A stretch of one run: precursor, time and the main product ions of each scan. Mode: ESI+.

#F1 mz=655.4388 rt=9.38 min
# mass	RA (%)
137.0325	10
313.1155	11
337.1554	10
383.1589	13
445.2675	23
446.2672	18
460.3076	18
461.2957	12
653.3414	17
655.4323	100

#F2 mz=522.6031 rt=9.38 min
# mass	RA (%)
123.0166	45
223.0768	34
237.1426	40
268.2848	34
270.3041	100
293.1160	38
293.1574	39
298.3347	98
519.3972	63
520.5994	49

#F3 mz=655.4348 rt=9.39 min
# mass	RA (%)
170.9919	5
329.1432	6
385.1746	10
417.2310	5
445.2652	45
446.2786	9
460.2921	36
461.2926	12
462.2874	7
655.4351	100

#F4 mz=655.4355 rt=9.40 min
# mass	RA (%)
417.2319	5
445.2647	23
446.2704	10
447.2683	2
460.2923	29
461.2911	5
462.2922	2
653.3498	7
653.5586	3
655.4346	100

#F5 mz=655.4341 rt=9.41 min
# mass	RA (%)
235.1131	5
246.1512	5
445.2654	27
460.2895	21
461.2916	7
653.3156	5
653.3564	6
653.4159	6
653.5784	8
655.4321	100

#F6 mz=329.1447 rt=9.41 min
# mass	RA (%)
123.0152	16
138.0383	10
183.0428	21
197.0618	11
255.1057	12
327.0901	12
327.1322	26
327.1695	21
327.3351	13
329.1456	100

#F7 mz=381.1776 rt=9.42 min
# mass	RA (%)
123.0149	25
149.0358	15
179.0840	15
181.0648	20
209.0578	38
221.1986	16
263.1136	17
379.1687	38
379.2316	16
381.1781	100

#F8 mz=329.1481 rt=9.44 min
# mass	RA (%)
121.0741	10
123.0158	31
124.0278	9
145.0779	8
155.0062	12
255.1027	19
277.2140	10
327.1325	40
327.3290	19
329.1458	100

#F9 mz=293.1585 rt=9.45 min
# mass	RA (%)
158.9411	44
179.0488	93
195.0803	44
221.1010	78
234.0995	55
235.0806	51
235.1129	100
237.0977	59
249.0941	52
275.1624	93

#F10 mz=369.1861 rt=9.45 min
# mass	RA (%)
123.0154	51
124.9974	37
138.0371	42
179.0887	38
202.9863	27
237.0892	42
239.1093	30
295.1439	45
310.1436	32
367.1699	100

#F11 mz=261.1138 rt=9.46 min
# mass	RA (%)
102.9879	2
117.0761	4
124.0615	3
159.0110	2
174.0445	3
209.0966	2
216.0492	3
243.8662	2
245.1059	3
261.1172	100

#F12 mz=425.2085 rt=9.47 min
# mass	RA (%)
123.0167	28
181.0622	20
209.0609	17
253.0916	13
253.1206	9
267.1104	9
291.2572	10
423.1955	22
423.2337	36
425.2105	100

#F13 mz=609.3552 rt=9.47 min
# mass	RA (%)
123.0155	44
149.0307	21
231.1180	23
351.1751	24
365.1459	27
379.2048	28
431.1893	20
607.3214	100
607.4437	41
607.5291	43

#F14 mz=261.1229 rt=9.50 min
# mass	RA (%)
101.0288	4
115.0475	4
133.0512	4
134.9731	3
155.0152	3
205.0262	3
219.9739	4
242.1362	3
243.0431	4
261.1192	100

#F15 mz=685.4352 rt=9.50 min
# mass	RA (%)
136.9844	53
138.9827	19
170.9958	18
389.2841	21
391.2993	19
407.2927	70
408.2940	30
410.2895	17
683.3292	16
685.4384	100

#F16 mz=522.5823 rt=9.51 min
# mass	RA (%)
123.0243	46
177.1450	37
181.0595	44
207.0789	41
223.0780	37
268.2877	100
270.3013	97
298.3320	65
333.1046	42
520.5815	44

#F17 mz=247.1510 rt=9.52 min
# mass	RA (%)
83.0306	3
124.0609	100
125.0637	11
148.0637	7
165.0911	2
206.1270	3
247.1517	11

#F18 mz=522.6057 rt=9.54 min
# mass	RA (%)
181.0590	44
182.9838	29
209.0603	53
221.0974	40
270.3033	100
271.3076	50
298.3344	60
337.1599	32
407.2379	34
520.3964	34

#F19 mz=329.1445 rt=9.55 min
# mass	RA (%)
94.0069	9
137.0340	21
138.0383	10
183.0434	13
255.1085	20
313.1544	12
327.1294	14
327.1652	30
327.3389	12
329.1469	100

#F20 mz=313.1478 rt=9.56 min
# mass	RA (%)
95.0553	10
155.0478	10
160.9984	10
161.1155	10
181.0638	19
182.0683	16
183.0444	16
311.1300	42
311.2468	14
313.1501	100

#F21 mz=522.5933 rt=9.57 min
# mass	RA (%)
171.0786	2
179.0455	2
223.0752	2
270.2999	4
298.3332	5
481.2394	2
519.2758	2
519.3182	2
519.3934	2
522.5952	100

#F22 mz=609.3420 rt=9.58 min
# mass	RA (%)
177.1046	1
237.1293	2
307.1387	2
451.2514	1
597.2563	1
606.3880	2
606.4514	2
607.3366	7
607.4328	2
609.3395	100

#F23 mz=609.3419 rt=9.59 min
# mass	RA (%)
123.0168	3
165.0662	1
273.2504	2
349.1490	2
421.2252	2
481.2079	1
607.3135	10
607.3675	3
607.4869	2
609.3393	100

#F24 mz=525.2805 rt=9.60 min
# mass	RA (%)
124.0600	4
165.0291	3
181.0642	5
270.2985	8
298.3375	3
311.1698	3
522.5941	100
523.2736	9
523.5984	66
525.2798	7

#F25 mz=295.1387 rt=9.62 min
# mass	RA (%)
111.0900	7
123.0157	9
158.9424	9
177.0693	12
235.0806	12
235.1150	20
237.0961	12
293.1271	10
293.1667	12
295.1411	100

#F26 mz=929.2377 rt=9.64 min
# mass	RA (%)
208.0162	16
269.1132	17
341.0206	15
355.0678	24
356.0623	17
359.0169	17
361.0266	17
371.0950	30
927.2078	17
929.2317	100

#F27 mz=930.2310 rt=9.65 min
# mass	RA (%)
207.0158	12
341.0074	17
355.0543	15
357.0532	14
361.0090	14
371.0963	18
843.6979	15
927.4492	18
927.7743	15
930.2286	100

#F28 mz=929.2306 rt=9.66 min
# mass	RA (%)
266.9832	18
286.9971	11
341.0078	11
355.0595	15
357.0528	12
371.0919	11
431.0871	13
445.1151	15
446.1172	11
929.2339	100

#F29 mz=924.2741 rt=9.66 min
# mass	RA (%)
266.9825	38
284.9930	26
299.0473	27
355.0618	100
356.0594	44
359.0196	23
371.0936	61
429.0858	32
430.0810	26
445.1103	29

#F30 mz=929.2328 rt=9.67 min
# mass	RA (%)
266.9824	7
299.0522	9
355.0624	14
356.0599	12
357.0589	7
371.0926	19
372.0949	9
373.0894	14
446.1125	10
929.2316	100

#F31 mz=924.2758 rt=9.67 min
# mass	RA (%)
266.9821	29
281.0371	35
299.0491	34
341.0045	26
355.0622	90
356.0616	40
371.0959	100
429.0789	36
445.1160	37
447.1106	31

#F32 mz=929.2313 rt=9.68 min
# mass	RA (%)
341.0064	7
355.0627	20
357.0567	11
371.0930	15
372.0963	9
373.0880	8
430.0732	7
445.1137	8
926.2677	9
929.2306	100

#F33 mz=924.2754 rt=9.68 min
# mass	RA (%)
281.0383	58
284.9961	26
341.0103	58
355.0604	100
356.0609	42
359.0206	28
371.0914	46
372.0963	45
429.0826	31
445.1196	29

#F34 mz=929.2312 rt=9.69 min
# mass	RA (%)
281.0393	9
355.0603	15
356.0591	17
357.0547	13
371.0909	24
372.0962	24
429.0852	14
445.1118	13
925.2540	8
929.2331	100

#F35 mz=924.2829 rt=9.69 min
# mass	RA (%)
266.9812	74
267.9844	55
281.0362	94
282.0361	40
298.0698	34
299.0476	80
355.0591	100
371.0955	69
429.0759	65
445.1170	55

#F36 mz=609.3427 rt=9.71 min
# mass	RA (%)
310.3041	2
337.2058	2
349.1894	2
549.3018	2
606.3833	2
606.4640	2
607.3222	12
607.4133	2
607.6648	2
609.3378	100

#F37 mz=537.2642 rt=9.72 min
# mass	RA (%)
163.0546	20
197.0680	21
235.0799	17
534.4249	19
534.4940	24
534.5961	40
535.2576	29
535.3159	39
535.3627	49
537.2578	100

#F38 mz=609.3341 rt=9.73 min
# mass	RA (%)
193.0620	3
237.0918	4
271.1029	2
309.1118	2
367.1656	2
607.2539	3
607.3245	7
607.4043	2
607.5326	2
609.3392	100

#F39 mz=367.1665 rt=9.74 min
# mass	RA (%)
121.0344	21
123.0169	44
165.0280	22
179.0452	27
181.0618	27
193.0613	37
307.1425	34
365.1539	27
365.1859	83
367.1633	100

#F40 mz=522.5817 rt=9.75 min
# mass	RA (%)
124.0591	44
163.0542	21
211.0739	26
267.1140	28
270.3033	100
292.1842	25
298.3340	81
519.3217	24
520.4314	21
520.5864	23

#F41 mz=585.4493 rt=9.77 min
# mass	RA (%)
181.0625	15
195.0795	11
197.0548	12
223.0770	10
253.1250	9
269.1225	13
582.8293	9
583.2531	14
583.3135	16
585.4532	100

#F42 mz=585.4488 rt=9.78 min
# mass	RA (%)
123.0164	6
124.0634	5
198.0683	5
201.0309	4
223.0808	6
326.1555	4
329.1411	4
582.3198	7
583.3383	12
585.4487	100

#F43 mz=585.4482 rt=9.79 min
# mass	RA (%)
124.0607	9
181.0639	10
193.0647	10
207.0793	9
327.1358	8
582.3101	8
582.8311	8
583.2785	12
583.3289	23
585.4472	100

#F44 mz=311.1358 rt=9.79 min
# mass	RA (%)
107.9385	16
123.0141	25
137.0320	25
139.1221	16
181.0654	32
191.0822	20
309.1184	100
309.1534	71
309.1894	21
311.1320	87

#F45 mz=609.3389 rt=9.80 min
# mass	RA (%)
181.0639	1
194.0717	1
235.1133	1
249.0900	2
261.1243	1
295.1437	1
578.1718	1
607.3294	2
607.3710	2
609.3386	100

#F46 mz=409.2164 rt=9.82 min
# mass	RA (%)
125.0371	11
193.0603	19
269.1222	13
277.1290	19
293.1216	14
339.1305	12
367.2609	15
407.2048	31
407.2687	20
409.2129	100

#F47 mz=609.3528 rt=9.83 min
# mass	RA (%)
123.0152	33
231.1298	36
280.1471	31
323.1361	34
353.1998	31
606.5399	28
607.2842	44
607.3284	100
607.4084	37
607.5754	29

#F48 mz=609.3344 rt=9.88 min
# mass	RA (%)
116.0786	1
123.0148	2
132.9628	1
153.0352	1
181.0644	1
221.0648	1
377.2252	2
607.3329	6
607.4341	2
609.3389	100

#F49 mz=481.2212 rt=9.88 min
# mass	RA (%)
123.0138	63
124.0202	68
179.0823	39
181.0672	50
253.1244	41
293.1564	44
335.1719	44
479.2228	100
479.3286	40
479.3725	56

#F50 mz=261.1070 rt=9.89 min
# mass	RA (%)
107.9402	61
113.0306	100
124.0602	57
136.0603	59
159.0313	65
164.0855	70
192.0110	94
205.0279	69
217.0640	81
243.0711	56

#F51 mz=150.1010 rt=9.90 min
# mass	RA (%)
109.0703	13
122.0698	100
148.0878	9

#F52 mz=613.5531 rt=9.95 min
# mass	RA (%)
123.0155	9
181.0662	7
182.0701	11
267.1073	6
327.1367	6
354.1806	6
610.3463	100
611.3359	44
611.4277	7
613.5581	40

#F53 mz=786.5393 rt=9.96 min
# mass	RA (%)
122.0691	82
124.0607	100
125.0660	21
327.0658	20
439.2034	22
495.2607	33
607.3900	17
663.4505	32
664.4575	17
665.4552	18

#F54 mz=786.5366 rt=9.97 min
# mass	RA (%)
122.0714	95
123.0750	19
124.0618	100
125.0613	16
327.0672	11
495.2574	16
607.3861	18
663.4571	45
664.4526	14
783.6752	11

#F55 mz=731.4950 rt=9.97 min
# mass	RA (%)
183.0422	14
329.1482	15
495.1908	12
663.4504	20
686.4368	58
687.4462	100
728.6136	14
729.4070	19
729.5956	25
729.6391	12

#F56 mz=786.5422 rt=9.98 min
# mass	RA (%)
122.0710	100
123.0742	10
124.0605	95
383.1342	10
439.1942	12
495.2548	13
496.2593	10
551.3290	17
663.4556	38
664.4520	18

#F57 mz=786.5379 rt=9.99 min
# mass	RA (%)
122.0700	81
123.0744	13
124.0614	100
383.1316	7
495.2623	16
496.2685	7
551.3186	10
607.3896	13
663.4550	54
664.4522	12

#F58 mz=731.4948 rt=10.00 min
# mass	RA (%)
495.2565	6
552.3441	7
663.4567	10
686.4396	60
687.4457	100
688.4482	31
729.3675	7
729.4102	7
729.6546	9
731.4846	22

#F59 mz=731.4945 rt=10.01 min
# mass	RA (%)
383.1313	6
439.1998	7
663.4473	10
664.4601	6
666.5633	4
686.4397	45
687.4464	100
688.4489	27
729.3885	10
729.6392	7

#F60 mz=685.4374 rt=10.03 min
# mass	RA (%)
407.2910	1
685.4376	100

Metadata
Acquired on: maXis
Study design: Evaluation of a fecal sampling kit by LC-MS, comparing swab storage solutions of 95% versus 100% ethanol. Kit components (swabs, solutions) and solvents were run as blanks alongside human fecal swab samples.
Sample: run type: blank
Title: 20200205 FecalKit LCMS Evaluation
